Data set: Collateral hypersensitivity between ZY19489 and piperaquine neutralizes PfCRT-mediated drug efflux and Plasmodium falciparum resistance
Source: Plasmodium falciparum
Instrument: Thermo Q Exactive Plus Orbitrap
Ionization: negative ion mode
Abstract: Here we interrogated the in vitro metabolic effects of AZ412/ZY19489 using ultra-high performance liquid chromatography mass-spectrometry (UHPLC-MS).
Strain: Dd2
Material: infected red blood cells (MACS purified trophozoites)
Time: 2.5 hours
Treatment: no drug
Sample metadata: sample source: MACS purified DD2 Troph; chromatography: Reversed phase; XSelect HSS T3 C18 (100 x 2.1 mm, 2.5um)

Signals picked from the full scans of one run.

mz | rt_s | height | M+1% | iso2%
300.130 | 78 | 9.0e4 | - | -
185.093 | 78 | 7.4e4 | - | -
237.117 | 79 | 1.2e5 | - | -
499.168 | 79 | 1.1e5 | - | -
237.085 | 79 | 2.5e5 | - | -
757.254 | 79 | 1.1e5 | 29 | -
579.175 | 79 | 8.1e4 | - | -
130.051 | 80 | 2.6e5 | - | -
335.069 | 80 | 1.8e5 | - | -
359.120 | 80 | 1.4e5 | - | -
237.083 | 80 | 9.7e4 | - | -
87.009 | 80 | 7.1e4 | - | -
89.024 | 81 | 6.2e5 | 5 | -
113.024 | 81 | 5.0e5 | 5 | -
119.035 | 81 | 4.3e5 | - | -
143.035 | 81 | 4.1e5 | 6 | -
101.024 | 81 | 3.9e5 | - | -
735.272 | 81 | 2.8e5 | 33 | 11
513.146 | 81 | 2.0e5 | 14 | 11
241.093 | 81 | 2.0e5 | - | -
225.062 | 81 | 1.8e5 | - | -
237.064 | 81 | 1.7e5 | - | -
131.035 | 81 | 1.7e5 | - | -
297.134 | 81 | 7.5e4 | - | -
149.045 | 82 | 1.0e5 | - | -
478.189 | 82 | 7.3e4 | - | -
238.089 | 83 | 2.8e5 | - | -
713.290 | 84 | 3.8e5 | 25 | -
238.091 | 84 | 2.7e5 | - | -
162.049 | 84 | 7.8e4 | - | -
237.130 | 85 | 8.9e4 | - | -
101.024 | 86 | 4.4e5 | 4 | -
658.257 | 86 | 3.4e5 | 26 | 7
616.210 | 86 | 9.9e4 | - | -
221.067 | 87 | 3.7e5 | 10 | -
378.111 | 87 | 6.6e5 | 9 | 5
422.144 | 87 | 1.3e5 | 14 | -
561.177 | 88 | 1.9e5 | 15 | -
603.224 | 88 | 1.4e5 | 18 | -
320.075 | 88 | 3.1e5 | - | -
357.156 | 88 | 1.3e5 | - | -
114.056 | 89 | 6.2e5 | 6 | -
281.031 | 89 | 3.2e5 | - | -
425.146 | 89 | 2.9e5 | 14 | -
228.064 | 89 | 2.9e5 | - | -
506.144 | 89 | 1.2e5 | 35 | -
464.097 | 89 | 9.1e4 | - | -
222.015 | 91 | 2.5e5 | - | -
324.083 | 91 | 1.3e5 | - | -
308.208 | 97 | 6.0e5 | 15 | -
163.061 | 98 | 3.8e5 | 6 | -
195.087 | 98 | 3.0e5 | 8 | -
187.109 | 98 | 1.3e5 | - | -
209.067 | 98 | 8.1e4 | - | -
223.082 | 99 | 3.0e5 | 9 | -
252.145 | 99 | 7.2e4 | - | -
280.140 | 100 | 1.2e5 | - | -
198.075 | 100 | 3.6e5 | 7 | -
299.138 | 100 | 1.3e5 | - | -
296.135 | 100 | 7.9e4 | - | -
255.133 | 100 | 7.7e4 | - | -
184.059 | 101 | 8.9e4 | - | -
127.001 | 105 | 1.1e5 | - | -
211.001 | 105 | 1.4e5 | - | -
271.023 | 105 | 8.8e4 | - | -
128.072 | 106 | 1.9e5 | 8 | -
173.093 | 114 | 1.6e5 | - | -
168.067 | 116 | 2.1e5 | 9 | -
230.047 | 123 | 1.6e5 | - | -
217.003 | 134 | 4.5e5 | - | -
202.987 | 134 | 1.2e5 | - | -
145.087 | 139 | 3.5e5 | - | -
300.127 | 139 | 9.9e4 | - | -
155.002 | 140 | 8.1e4 | - | -
132.012 | 143 | 1.9e5 | - | -
253.086 | 145 | 7.7e4 | - | -
387.118 | 151 | 1.6e5 | 14 | -
212.090 | 156 | 2.8e5 | 9 | -
283.164 | 156 | 2.0e5 | 13 | -
226.075 | 156 | 8.0e4 | - | -
288.077 | 156 | 7.7e4 | - | -
198.075 | 166 | 9.1e4 | - | -
288.077 | 167 | 7.5e4 | - | -
212.090 | 168 | 2.7e5 | 9 | -
283.164 | 168 | 2.1e5 | 12 | -
226.075 | 168 | 9.3e4 | - | -
500.236 | 174 | 8.4e4 | 24 | -
262.070 | 176 | 1.3e5 | 12 | -
383.123 | 176 | 8.9e4 | - | -
361.141 | 177 | 8.4e4 | 22 | -
217.034 | 186 | 1.1e5 | - | -
293.052 | 186 | 9.1e4 | - | -
189.052 | 192 | 2.0e5 | 6 | -
253.086 | 199 | 8.5e4 | - | -
233.078 | 207 | 1.4e5 | - | -
219.062 | 207 | 9.5e4 | - | -
228.049 | 211 | 1.4e5 | - | -
244.014 | 211 | 9.4e4 | - | -
146.058 | 212 | 1.2e5 | - | -
146.032 | 212 | 9.1e4 | - | -
